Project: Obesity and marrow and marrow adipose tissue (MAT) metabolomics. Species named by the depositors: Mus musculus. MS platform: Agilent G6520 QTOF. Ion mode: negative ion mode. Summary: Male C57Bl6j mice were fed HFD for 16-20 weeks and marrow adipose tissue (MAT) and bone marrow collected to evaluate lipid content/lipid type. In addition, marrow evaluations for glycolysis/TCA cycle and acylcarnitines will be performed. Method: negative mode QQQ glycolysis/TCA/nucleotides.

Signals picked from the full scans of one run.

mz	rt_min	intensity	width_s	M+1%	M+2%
388.136	11.20	2.5e3	191	-	-
250.983	11.28	2.2e3	117	-	-
288.070	11.38	2.5e3	168	-	-
274.054	11.41	6.1e3	366	-	-
250.984	11.60	2.1e3	69	-	-
312.912	11.70	2.4e3	10	-	-
276.053	11.86	2.4e3	98	-	-
329.096	12.06	2.4e3	221	-	-
331.106	12.08	2.9e3	114	23	-
488.277	12.21	2.3e3	79	-	-
325.022	12.26	8.4e3	358	-	-
287.914	12.28	3.1e3	224	-	-
472.252	12.29	2.2e3	131	-	-
331.108	12.31	2.5e3	11	24	-
331.105	12.53	2.2e3	70	-	-
470.259	12.58	3.2e3	154	35	-
232.927	12.81	2.6e4	293	-	-
288.912	13.02	9.9e3	235	-	-
515.286	13.06	2.1e3	94	-	-
292.894	13.09	3.2e3	129	-	-
364.892	13.14	3.9e3	120	-	-
310.905	13.17	3.0e3	96	-	-
234.924	13.19	6.2e3	109	-	-
286.914	13.21	1.8e4	283	-	-
233.926	13.21	4.4e3	278	-	-
366.890	13.21	2.3e3	98	-	-
268.904	13.21	2.2e3	149	-	-
503.277	13.24	2.6e3	132	-	-
540.058	13.42	5.0e5	12	18	4
662.106	13.42	2.3e4	12	26	7
562.039	13.42	1.2e4	14	24	7
576.034	13.42	4.4e3	13	18	67
720.064	13.44	2.7e4	14	28	39
736.038	13.44	2.7e3	14	35	53
194.908	13.47	4.2e3	23	-	-
211.001	13.70	8.7e3	15	7	-
472.252	13.70	2.5e3	221	-	-
248.975	13.72	1.5e5	721	-	-
331.106	13.79	2.3e3	82	-	-
339.036	13.88	3.3e3	219	-	-
